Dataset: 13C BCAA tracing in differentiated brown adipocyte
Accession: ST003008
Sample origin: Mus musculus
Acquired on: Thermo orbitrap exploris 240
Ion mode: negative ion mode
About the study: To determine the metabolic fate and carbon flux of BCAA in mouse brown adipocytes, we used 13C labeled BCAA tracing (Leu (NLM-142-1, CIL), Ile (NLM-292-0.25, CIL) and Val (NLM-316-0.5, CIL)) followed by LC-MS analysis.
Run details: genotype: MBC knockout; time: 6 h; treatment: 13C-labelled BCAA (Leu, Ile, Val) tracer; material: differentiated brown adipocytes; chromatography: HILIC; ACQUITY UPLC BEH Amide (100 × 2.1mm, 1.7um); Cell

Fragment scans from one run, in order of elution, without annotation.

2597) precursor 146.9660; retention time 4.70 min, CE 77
45.993 4; 61.988 100

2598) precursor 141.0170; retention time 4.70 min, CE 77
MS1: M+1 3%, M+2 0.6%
59.014 100

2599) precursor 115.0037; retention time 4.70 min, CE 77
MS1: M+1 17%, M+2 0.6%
41.003 13; 43.019 7; 44.998 10; 71.014 100; 87.009 3
115.004 38

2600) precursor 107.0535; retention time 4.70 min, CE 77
58.029 4; 76.040 100; 107.054 40

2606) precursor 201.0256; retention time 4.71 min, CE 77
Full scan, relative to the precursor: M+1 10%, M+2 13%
59.014 100; 61.988 3; 157.036 6; 201.026 11

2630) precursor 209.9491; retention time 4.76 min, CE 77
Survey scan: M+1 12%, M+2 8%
61.988 100; 152.996 2; 209.949 26

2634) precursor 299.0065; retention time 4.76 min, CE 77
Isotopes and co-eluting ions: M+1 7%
59.014 90; 61.959 4; 61.988 8; 69.035 4; 174.993 23
201.026 7; 207.010 4; 217.003 100; 246.061 3; 247.266 4
281.901 4

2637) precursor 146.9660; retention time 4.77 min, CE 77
45.993 3; 61.988 100

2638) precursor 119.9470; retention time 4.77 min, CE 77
45.994 2; 61.988 100; 119.947 5

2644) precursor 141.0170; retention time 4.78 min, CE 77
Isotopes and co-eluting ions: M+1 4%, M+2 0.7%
59.014 100

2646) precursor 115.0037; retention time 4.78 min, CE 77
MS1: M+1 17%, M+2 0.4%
41.003 15; 43.019 8; 44.998 9; 71.014 100; 87.009 4
115.004 42

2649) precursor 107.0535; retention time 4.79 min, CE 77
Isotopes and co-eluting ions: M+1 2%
58.029 4; 76.040 100; 99.963 3; 107.054 36

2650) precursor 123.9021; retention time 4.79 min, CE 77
59.966 2; 61.988 5; 123.902 100

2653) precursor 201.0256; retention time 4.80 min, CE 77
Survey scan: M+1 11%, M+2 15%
59.014 100; 61.988 4; 157.036 6; 201.026 11

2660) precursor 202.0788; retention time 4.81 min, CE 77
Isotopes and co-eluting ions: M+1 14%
59.014 100; 61.018 5; 61.988 21; 89.050 3; 105.124 3
181.203 3

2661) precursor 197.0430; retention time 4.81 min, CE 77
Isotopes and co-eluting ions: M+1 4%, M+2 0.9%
45.993 2; 61.988 100; 76.970 3; 126.056 3; 178.893 2
178.984 8

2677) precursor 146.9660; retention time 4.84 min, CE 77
45.993 4; 61.988 100

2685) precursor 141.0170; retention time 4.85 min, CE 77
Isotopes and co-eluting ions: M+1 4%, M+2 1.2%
59.014 100

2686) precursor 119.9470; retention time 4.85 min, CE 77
45.994 2; 61.988 100; 79.958 6; 119.947 6

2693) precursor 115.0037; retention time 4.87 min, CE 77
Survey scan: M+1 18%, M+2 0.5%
41.003 14; 43.019 10; 44.998 9; 71.014 100; 71.050 2
87.009 4; 115.004 39

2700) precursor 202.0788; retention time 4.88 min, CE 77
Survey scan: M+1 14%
48.066 4; 59.014 100; 61.988 20; 85.922 5; 135.138 4
174.993 6

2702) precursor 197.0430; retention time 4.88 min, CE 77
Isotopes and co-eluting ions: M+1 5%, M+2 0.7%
45.994 3; 61.988 100; 76.970 3; 126.056 3; 154.948 3
178.984 9

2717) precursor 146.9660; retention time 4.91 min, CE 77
45.993 3; 61.988 100

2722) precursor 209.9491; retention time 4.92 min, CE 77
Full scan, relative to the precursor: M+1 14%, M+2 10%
61.988 100; 78.885 2; 78.959 3; 98.884 2; 164.086 2
209.949 25

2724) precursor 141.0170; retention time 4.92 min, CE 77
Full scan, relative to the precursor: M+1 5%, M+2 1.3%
59.014 100

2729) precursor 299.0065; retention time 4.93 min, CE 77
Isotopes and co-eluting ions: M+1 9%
59.014 100; 61.988 40; 66.916 10; 142.823 10; 164.941 9
174.993 44; 178.135 12; 217.003 93

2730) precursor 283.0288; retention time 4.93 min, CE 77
57.976 8; 59.014 31; 61.988 100; 92.928 4; 201.026 37
249.050 6; 280.931 4

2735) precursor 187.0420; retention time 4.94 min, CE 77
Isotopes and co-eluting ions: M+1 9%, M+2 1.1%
43.000 8; 71.014 2; 115.021 42; 187.042 100

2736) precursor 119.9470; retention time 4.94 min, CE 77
61.988 100; 79.958 3; 119.947 7

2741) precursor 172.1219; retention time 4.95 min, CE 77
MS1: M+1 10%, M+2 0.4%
61.988 6; 73.015 38; 126.094 2; 154.089 94; 154.948 3
172.122 100

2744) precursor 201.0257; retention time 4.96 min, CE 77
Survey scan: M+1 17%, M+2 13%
59.014 100; 61.988 3; 157.036 6; 159.015 2; 201.025 12

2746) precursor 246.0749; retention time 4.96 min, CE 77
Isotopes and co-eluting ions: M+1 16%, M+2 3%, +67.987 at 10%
59.014 3; 72.009 11; 147.045 33; 164.072 100

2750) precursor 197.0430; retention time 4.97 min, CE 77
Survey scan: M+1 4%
45.993 2; 61.988 100; 76.970 3; 126.056 4; 178.984 9

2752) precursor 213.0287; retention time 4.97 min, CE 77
59.014 72; 71.014 60; 88.104 26; 89.025 79; 113.025 39
113.036 43; 114.937 100; 116.935 65; 119.070 27; 125.899 40
134.890 35; 170.907 35

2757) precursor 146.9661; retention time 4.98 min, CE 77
45.993 3; 61.988 100

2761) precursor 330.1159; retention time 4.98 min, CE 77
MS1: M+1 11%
61.988 100; 154.089 3; 172.122 6; 276.932 2; 330.112 3

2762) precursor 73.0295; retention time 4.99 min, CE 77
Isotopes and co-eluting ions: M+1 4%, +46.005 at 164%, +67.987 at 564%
44.998 5; 73.030 100

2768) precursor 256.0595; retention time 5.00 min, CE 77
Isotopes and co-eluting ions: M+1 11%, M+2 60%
57.976 54; 61.988 77; 74.025 39; 131.046 47; 137.036 89
141.067 100; 212.068 80

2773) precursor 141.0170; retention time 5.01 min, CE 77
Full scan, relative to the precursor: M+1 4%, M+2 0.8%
59.014 100

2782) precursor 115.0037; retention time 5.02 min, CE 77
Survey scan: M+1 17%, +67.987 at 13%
41.003 15; 43.019 11; 44.998 11; 71.014 100; 71.050 3
87.009 4; 115.004 35

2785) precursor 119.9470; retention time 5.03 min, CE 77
45.993 2; 61.988 100; 79.957 3; 119.947 5

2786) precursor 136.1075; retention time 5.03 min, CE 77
136.108 100

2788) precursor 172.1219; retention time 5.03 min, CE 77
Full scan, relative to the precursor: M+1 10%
61.988 4; 73.015 39; 76.970 3; 126.094 3; 134.047 2
154.089 88; 154.947 12; 172.122 100

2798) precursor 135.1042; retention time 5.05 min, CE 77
43.002 1; 46.002 1; 66.010 2; 89.099 1; 99.926 1
108.040 1; 109.942 1; 119.081 1; 135.104 100

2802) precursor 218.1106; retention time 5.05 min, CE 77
59.014 7; 136.108 100

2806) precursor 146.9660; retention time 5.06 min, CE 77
45.993 3; 61.988 100

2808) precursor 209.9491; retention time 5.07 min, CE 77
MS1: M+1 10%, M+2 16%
61.988 100; 78.959 4; 136.108 4; 209.949 25

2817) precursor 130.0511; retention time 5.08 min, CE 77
86.025 100; 130.051 9

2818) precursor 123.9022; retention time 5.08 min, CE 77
41.999 1; 45.968 1; 48.999 1; 61.988 4; 72.042 1
94.030 2; 117.156 1; 123.902 100

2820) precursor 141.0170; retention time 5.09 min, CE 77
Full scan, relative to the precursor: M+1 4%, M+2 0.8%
59.014 100

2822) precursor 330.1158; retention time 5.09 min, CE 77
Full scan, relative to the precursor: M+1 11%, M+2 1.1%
61.988 100

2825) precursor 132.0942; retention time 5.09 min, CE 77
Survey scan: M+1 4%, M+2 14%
71.009 1; 87.036 9; 132.094 100

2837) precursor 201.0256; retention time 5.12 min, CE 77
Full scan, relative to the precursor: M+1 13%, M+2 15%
59.014 100; 157.036 6; 201.026 12

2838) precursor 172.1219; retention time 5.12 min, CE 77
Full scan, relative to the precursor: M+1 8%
61.988 10; 73.015 37; 88.040 3; 122.981 3; 134.048 5
154.089 89; 154.948 23; 172.122 100

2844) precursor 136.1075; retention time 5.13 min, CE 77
136.108 100

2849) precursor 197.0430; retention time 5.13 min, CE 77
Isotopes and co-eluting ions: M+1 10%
61.988 100; 62.082 5; 97.995 5; 113.980 4; 147.151 5
178.984 14; 192.196 6

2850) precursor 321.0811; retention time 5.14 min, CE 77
61.988 3; 71.014 32; 76.970 24; 94.981 9; 138.017 6
164.072 3; 172.079 15; 188.038 7; 189.039 5; 226.089 87
232.045 18; 240.086 10; 260.060 26; 286.056 7; 304.067 100

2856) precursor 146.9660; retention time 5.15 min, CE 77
45.993 3; 61.988 100

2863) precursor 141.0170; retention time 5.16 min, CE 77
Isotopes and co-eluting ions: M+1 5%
59.014 100

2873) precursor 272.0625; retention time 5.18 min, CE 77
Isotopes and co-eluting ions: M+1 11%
61.988 100; 130.087 2
